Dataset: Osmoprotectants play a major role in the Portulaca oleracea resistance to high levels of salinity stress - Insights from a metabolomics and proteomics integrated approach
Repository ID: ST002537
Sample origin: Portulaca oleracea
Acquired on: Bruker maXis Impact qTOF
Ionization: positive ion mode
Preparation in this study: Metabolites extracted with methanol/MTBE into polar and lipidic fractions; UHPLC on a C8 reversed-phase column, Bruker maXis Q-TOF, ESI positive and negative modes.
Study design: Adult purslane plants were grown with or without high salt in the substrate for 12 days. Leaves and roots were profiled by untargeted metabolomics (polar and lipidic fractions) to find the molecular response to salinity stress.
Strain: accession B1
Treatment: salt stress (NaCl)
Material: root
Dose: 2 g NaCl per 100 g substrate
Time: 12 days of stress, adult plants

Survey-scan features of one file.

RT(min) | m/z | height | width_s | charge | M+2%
2.58 | 983.7 | 8.7e2 | 2 | - | -
2.58 | 331.9 | 8.3e2 | 5 | - | -
2.59 | 323.1 | 2.4e3 | 3 | 1 | -
2.59 | 301.1 | 2.1e3 | 9 | - | -
2.59 | 932.6 | 1.6e3 | 7 | - | -
2.60 | 938.6 | 1.7e3 | 6 | - | -
2.61 | 437.4 | 2.2e3 | 6 | - | -
2.61 | 285.0 | 1.7e3 | 35 | - | -
2.61 | 754.5 | 1.4e3 | 9 | - | -
2.62 | 327.2 | 1.9e3 | 10 | - | -
2.62 | 958.6 | 2.0e3 | 7 | 1 | -
2.62 | 345.1 | 1.2e3 | 16 | - | -
2.62 | 308.2 | 8.3e2 | 16 | - | -
2.63 | 797.6 | 9.4e2 | 7 | - | -
2.63 | 987.7 | 9.1e2 | 6 | - | -
2.63 | 755.5 | 8.8e2 | 8 | - | -
2.64 | 681.5 | 8.1e2 | 5 | - | -
2.65 | 1171.8 | 2.0e3 | 6 | - | -
2.65 | 733.4 | 8.4e2 | 4 | - | -
2.66 | 327.2 | 1.4e3 | 6 | - | -
2.66 | 1522.0 | 8.5e2 | 3 | - | -
2.66 | 960.6 | 8.5e2 | 7 | - | -
2.67 | 436.3 | 9.6e2 | 38 | - | -
2.67 | 340.3 | 8.6e2 | 6 | - | -
2.67 | 665.4 | 1.4e3 | 6 | - | -
2.67 | 717.4 | 1.4e3 | 3 | - | -
2.67 | 406.3 | 9.5e2 | 3 | - | -
2.67 | 1175.8 | 9.4e2 | 3 | - | -
2.68 | 1172.8 | 2.0e3 | 6 | 1 | -
2.68 | 1147.8 | 1.3e3 | 3 | - | -
2.69 | 286.1 | 1.5e3 | 10 | - | -
2.69 | 1161.8 | 1.0e3 | 5 | - | -
2.69 | 415.3 | 9.8e2 | 4 | - | -
2.70 | 285.3 | 2.0e3 | 10 | - | -
2.70 | 413.3 | 1.1e3 | 3 | - | -
2.71 | 307.2 | 2.0e3 | 11 | - | -
2.71 | 1147.8 | 1.4e3 | 3 | 1 | -
2.71 | 739.5 | 1.4e3 | 4 | - | -
2.71 | 653.4 | 1.1e3 | 6 | 1 | -
2.72 | 437.4 | 1.5e3 | 5 | - | -
